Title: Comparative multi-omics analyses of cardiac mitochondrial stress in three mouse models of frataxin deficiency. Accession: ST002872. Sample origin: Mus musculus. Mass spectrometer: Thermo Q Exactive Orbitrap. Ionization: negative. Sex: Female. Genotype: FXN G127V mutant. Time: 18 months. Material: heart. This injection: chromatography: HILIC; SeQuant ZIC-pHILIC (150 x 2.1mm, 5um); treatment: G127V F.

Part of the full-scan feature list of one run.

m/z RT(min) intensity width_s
209.934 10.84 1.3e5 11
74.025 10.86 5.2e6 15
208.934 10.86 1.5e6 11
129.019 10.86 1.3e6 37
125.001 10.86 1.3e6 12
202.978 10.86 8.4e5 10
210.932 10.86 6.6e5 11
226.996 10.86 5.2e5 21
87.009 10.86 4.9e5 41
146.046 10.86 3.6e5 16
105.019 10.86 2.7e5 68
720.060 10.86 1.7e5 11
133.014 10.86 1.5e5 35
132.954 10.86 1.5e5 14
152.996 10.86 1.3e5 24
78.959 10.86 1.2e5 14
104.035 10.88 1.9e6 4
130.957 10.88 3.4e5 14
318.076 10.88 2.8e5 11
209.030 10.88 1.8e5 27
152.872 10.88 1.4e5 11
165.040 10.90 3.4e6 13
96.970 10.90 2.1e6 21
225.099 10.90 4.6e5 11
154.062 10.90 4.3e5 16
161.057 10.90 2.7e5 11
92.928 10.90 2.3e5 14
148.061 10.90 1.5e5 12
254.882 10.90 1.4e5 10
94.925 10.90 1.4e5 14
252.884 10.90 1.3e5 11
377.085 10.92 1.6e6 12
214.049 10.92 9.7e5 11
176.056 10.92 1.8e5 18
305.045 10.92 1.7e5 23
80.917 10.95 4.7e5 12
104.035 10.97 5.6e6 12
174.088 10.97 2.3e6 17
131.082 10.97 6.9e5 9
78.919 10.97 4.5e5 12
210.065 10.97 4.3e5 7
99.009 10.97 2.4e5 22
421.035 10.97 2.1e5 12
254.015 10.97 2.0e5 7
212.062 10.97 1.3e5 7
424.033 10.99 3.9e5 9
112.999 10.99 3.8e5 119
471.070 10.99 2.3e5 10
256.013 10.99 1.8e5 7
360.087 10.99 1.6e5 11
404.014 11.01 3.3e5 11
472.063 11.01 1.9e5 7
521.151 11.03 2.3e5 12
427.980 11.03 2.1e5 7
425.982 11.03 1.9e5 7
444.033 11.03 1.4e5 12
688.172 11.03 1.3e5 12
715.101 11.05 1.8e5 13
382.033 11.05 1.3e5 10
693.118 11.07 4.4e6 12
664.117 11.07 3.5e6 12
138.020 11.07 2.4e5 161
346.038 11.07 2.3e5 16
77.016 11.07 1.8e5 11
73.794 11.07 1.5e5 12
538.083 11.09 2.6e5 11
299.038 11.09 1.7e5 16
346.056 11.11 3.8e7 15
88.004 11.11 1.1e6 165
122.025 11.11 2.8e5 98
131.082 11.13 6.1e5 10
633.123 11.15 1.7e5 13
428.058 11.15 1.7e5 16
116.072 11.17 3.0e5 22
529.122 11.17 1.9e5 11
286.060 11.19 9.7e5 16
168.043 11.19 8.0e5 15
130.087 11.19 3.9e5 386
138.020 11.19 2.2e5 27
89.024 11.21 5.0e6 10
242.080 11.21 1.5e6 12
653.139 11.23 1.1e6 11
103.040 11.23 6.6e5 29
155.002 11.23 2.9e5 29
122.025 11.23 2.7e5 7
122.025 11.29 2.6e5 7
306.076 11.31 1.4e7 15
613.160 11.31 2.7e5 10
328.058 11.33 3.1e5 14
151.015 11.35 1.1e6 51
150.998 11.35 2.6e5 183
431.091 11.37 1.3e5 14
195.051 11.39 1.2e6 16
324.094 11.39 3.9e5 13
116.035 11.41 5.9e5 54
122.025 11.41 2.7e5 7
175.025 11.41 2.7e5 10
89.024 11.43 5.0e6 17
88.004 11.43 1.1e6 191
146.046 11.45 7.7e7 6
196.028 11.49 9.7e5 12
146.041 11.49 5.8e5 7
146.054 11.49 2.5e5 12
145.999 11.49 2.4e5 16
293.099 11.49 1.5e5 11
146.091 11.49 1.3e5 13
245.971 11.49 1.2e5 16
102.056 11.51 2.1e6 13
315.081 11.51 1.3e6 12
146.052 11.51 5.3e5 12
147.043 11.51 3.1e5 12
337.063 11.51 3.0e5 12
146.038 11.51 2.6e5 12
168.027 11.51 2.0e5 16
331.046 11.51 1.9e5 12
146.036 11.51 1.3e5 13
286.060 11.53 1.9e6 11
146.051 11.53 3.8e5 13
116.072 11.53 2.8e5 363
146.093 11.53 2.2e5 11
682.127 11.53 2.1e5 15
308.099 11.53 1.6e5 10
228.049 11.53 1.5e5 17
128.035 11.55 9.3e6 104
166.018 11.55 1.5e5 17
101.024 11.57 5.4e5 34
122.025 11.57 2.6e5 6
229.083 11.60 1.9e5 14
272.054 11.60 1.5e5 11
252.055 11.60 1.4e5 12
301.065 11.62 3.2e5 6
165.019 11.64 1.5e6 16
382.550 11.64 3.6e5 16
160.061 11.64 1.3e5 12
132.030 11.66 3.9e7 6
218.067 11.66 1.3e5 14
547.121 11.68 1.8e5 14
88.040 11.70 8.4e5 62
121.029 11.70 5.9e5 362
115.004 11.70 5.6e5 16
132.030 11.72 4.2e7 10
89.024 11.72 4.5e6 22
135.971 11.72 3.2e5 62
253.050 11.72 1.5e5 14
166.022 11.72 1.2e5 17
133.033 11.74 2.0e6 15
287.050 11.74 9.8e5 14
442.069 11.74 1.4e5 13
117.019 11.78 1.4e6 94
122.025 11.80 3.0e5 15
155.002 11.80 2.4e5 5
188.056 11.83 1.8e5 13
214.033 11.83 1.6e5 17
145.051 11.87 2.0e5 23
239.077 11.91 2.2e6 17
179.056 11.91 1.5e6 15
215.033 11.91 3.7e5 8
155.002 11.91 2.8e5 30
161.045 11.91 2.4e5 13
308.099 11.91 1.9e5 12
204.051 11.91 1.4e5 9
382.100 11.93 1.8e5 8
200.056 11.93 1.3e5 12
304.044 11.96 3.3e5 8
248.984 11.96 1.6e5 8
175.025 11.98 3.2e5 15
253.009 11.98 2.4e5 18
78.959 11.98 2.4e5 5
402.987 12.00 2.2e5 11
365.002 12.00 2.1e5 15
343.020 12.02 7.5e6 11
270.932 12.02 4.9e5 13
312.026 12.02 2.2e5 14
171.006 12.04 1.7e7 14
116.035 12.04 5.5e5 75
515.033 12.04 2.8e5 9
140.012 12.06 2.3e6 9
401.025 12.06 5.0e5 11
537.016 12.06 1.3e5 11
229.012 12.08 1.2e6 14
78.959 12.08 3.1e5 21
89.024 12.10 4.3e6 5
151.015 12.10 1.1e6 280
133.052 12.10 3.0e5 363
174.041 12.12 4.8e6 8
558.064 12.12 4.1e5 14
122.025 12.12 2.9e5 39
363.033 12.15 6.7e5 20
131.035 12.15 3.7e5 281
381.044 12.15 3.2e5 19
357.104 12.15 2.1e5 14
156.030 12.15 1.8e5 409
495.042 12.17 1.8e5 9
382.042 12.19 1.5e5 9
89.024 12.21 4.0e6 6
323.028 12.23 6.2e5 13
210.028 12.25 1.9e6 12
192.018 12.25 1.9e5 12
255.075 12.30 4.0e5 14
303.033 12.30 1.8e5 14
232.010 12.30 1.8e5 13
147.030 12.34 2.5e6 31
209.030 12.34 6.8e5 21
191.020 12.36 2.5e6 21
129.019 12.36 1.9e6 24
243.027 12.36 9.4e5 13
426.022 12.36 6.1e5 19
239.034 12.36 4.2e5 14
401.057 12.36 2.6e5 14
383.047 12.36 2.1e5 15
419.068 12.38 1.4e5 15
101.024 12.40 5.8e5 54
87.009 12.40 5.4e5 124
302.533 12.40 1.5e5 14
606.074 12.43 7.6e5 15
445.053 12.45 4.0e5 13
369.021 12.45 1.9e5 9
333.059 12.45 1.6e5 13
96.970 12.47 1.3e6 4
421.039 12.47 1.5e5 8
695.086 12.47 1.5e5 9
347.040 12.49 4.1e6 14
73.029 12.49 1.1e6 5
485.101 12.49 1.5e5 15
224.023 12.51 6.5e5 8
288.997 12.51 2.8e5 6
117.014 12.51 2.3e5 15
307.007 12.51 2.0e5 6
341.004 12.51 1.4e5 6
89.024 12.53 4.1e6 16
105.019 12.53 2.5e5 73
268.983 12.53 2.0e5 24
445.017 12.55 1.2e6 10
78.959 12.55 1.2e6 5
229.012 12.55 1.1e6 14
326.989 12.55 7.1e5 13
132.946 12.55 2.7e5 5
542.993 12.55 1.9e5 9
117.019 12.57 6.1e7 14
73.029 12.59 1.7e6 11
99.009 12.59 9.4e5 16
75.009 12.59 8.1e5 121
214.996 12.59 7.1e5 13
122.025 12.59 3.1e5 18
96.969 12.61 2.5e7 16
89.024 12.61 3.8e6 8
78.959 12.61 1.5e6 11
117.023 12.61 3.6e5 15
586.854 12.61 1.7e5 14
178.940 12.61 1.2e5 13
194.946 12.64 2.4e7 16
176.936 12.64 8.1e6 15
292.923 12.64 6.6e6 18
390.900 12.64 9.8e5 16
488.877 12.64 3.4e5 14
112.052 12.66 1.8e6 19
174.947 12.66 2.1e5 18
334.880 12.66 1.3e5 31
512.822 12.68 6.8e5 15
414.846 12.68 4.7e5 15
112.999 12.70 3.6e5 33
294.927 12.70 1.5e5 19
116.987 12.70 1.3e5 9
610.798 12.72 1.6e5 16
412.882 12.76 7.2e5 23
314.905 12.76 5.8e5 34
510.860 12.76 2.1e5 23
135.945 12.78 1.6e5 26
259.022 12.81 1.2e6 21
356.999 12.83 8.2e5 17
89.024 12.87 3.9e6 12
122.025 12.87 3.2e5 20
196.895 12.94 7.0e5 22
289.033 12.94 1.2e5 15
135.030 12.96 2.5e5 21
103.004 12.96 1.5e5 15
216.928 12.98 3.3e5 44
254.913 12.98 1.3e5 16
101.024 13.00 5.7e5 35
145.014 13.00 1.6e5 14
207.014 13.00 1.5e5 21
89.024 13.11 3.9e6 5
89.024 13.16 3.8e6 13
230.991 13.16 2.2e5 17
252.973 13.18 1.9e5 14
133.014 13.20 4.7e7 17
89.024 13.20 3.8e6 8
112.052 13.20 1.7e6 29
275.022 13.20 6.5e5 13
112.999 13.22 3.7e5 261
126.031 13.22 2.7e5 261
274.025 13.22 1.5e5 13
133.009 13.24 3.1e5 13
308.992 13.24 1.7e5 13
133.021 13.24 1.3e5 16
362.051 13.28 1.0e6 16
133.055 13.28 1.4e5 14
134.047 13.31 9.2e5 257
71.014 13.31 2.0e5 22
115.004 13.33 3.3e6 22
101.024 13.33 5.2e5 57
129.019 13.35 5.3e5 55
565.047 13.35 4.8e5 14
122.025 13.35 3.2e5 16
155.002 13.37 2.5e5 42
259.022 13.39 2.3e6 16
519.052 13.39 1.3e5 13
122.025 13.42 3.0e5 19
89.024 13.44 3.7e6 10
356.999 13.44 5.7e5 17
105.019 13.46 2.7e5 291
89.024 13.59 3.7e6 24
96.970 13.59 1.8e6 41
155.002 13.61 2.5e5 11
178.973 13.66 2.7e5 120
135.030 13.70 2.0e6 24
207.014 13.70 8.2e5 22
152.986 13.70 2.5e5 17
155.002 13.79 2.3e5 7
611.144 13.83 1.1e6 13
305.069 13.83 1.1e6 13
155.002 13.86 2.3e5 5
633.126 13.86 1.6e5 14
89.024 13.92 3.4e6 17
155.002 13.99 2.3e5 8
155.002 14.12 2.3e5 9
665.068 14.12 1.9e5 18
112.052 14.19 1.3e6 8
332.031 14.19 4.3e5 16
289.068 14.28 5.6e5 16
271.057 14.28 1.5e5 16
194.906 14.32 1.8e5 58
88.988 14.39 1.7e5 20
89.024 14.46 3.2e6 5
387.035 14.46 1.8e5 7
194.937 14.50 2.5e5 17
366.026 14.50 1.7e5 16
89.024 14.53 3.5e6 7
119.035 14.53 2.4e6 186
88.004 14.53 1.1e6 70
216.909 14.53 3.2e5 16
194.927 14.55 3.0e6 12
96.960 14.55 2.0e6 9
204.999 14.55 2.7e5 24
196.923 14.55 2.7e5 11
98.956 14.55 1.4e5 16
336.016 14.57 7.5e5 16
302.966 14.57 1.4e5 12
174.937 14.59 1.9e5 17
89.024 14.61 3.4e6 12
122.025 14.66 3.2e5 60
138.971 14.68 1.9e5 12
122.025 14.75 3.1e5 8
89.024 14.84 3.5e6 16
155.002 14.88 2.3e5 7
122.025 14.91 3.0e5 7
129.019 14.97 8.9e5 71
173.009 15.00 1.3e6 17
122.025 15.00 3.2e5 5
191.020 15.02 1.0e7 24
111.009 15.02 4.3e5 33
294.993 15.08 1.4e5 25
155.002 15.24 2.4e5 50
89.024 15.26 3.3e6 17
101.024 15.26 5.2e5 73
230.530 15.31 4.2e5 16
462.067 15.31 2.9e5 16
122.025 15.40 3.2e5 30
122.025 15.56 3.3e5 7
112.052 15.58 1.1e6 127
89.024 15.71 3.3e6 41
155.002 15.78 2.3e5 8
117.019 15.80 1.7e6 127
145.098 15.80 1.6e6 21
88.004 15.80 1.0e6 95
122.025 15.80 3.3e5 9
87.009 15.91 4.8e5 164
122.025 15.91 3.4e5 8
129.019 15.93 5.3e5 95
101.024 16.25 5.2e5 79
89.024 16.27 3.2e6 15
173.104 16.29 9.4e5 25
155.002 16.29 2.4e5 9
89.024 16.34 3.3e6 5
122.025 16.54 3.6e5 11
134.895 16.60 1.0e6 77
194.906 16.60 9.6e5 80
136.892 16.60 3.3e5 77
195.906 16.60 1.5e5 78
122.025 16.72 3.6e5 9
89.024 16.81 3.3e6 31
155.002 16.81 2.5e5 32
122.025 16.83 3.6e5 15
117.929 16.99 1.6e5 76
101.024 17.01 5.5e5 38
109.041 17.01 3.3e5 301
138.020 17.01 2.5e5 356
137.035 17.01 1.8e5 368
115.040 17.03 2.9e5 261
116.928 17.19 1.3e6 76
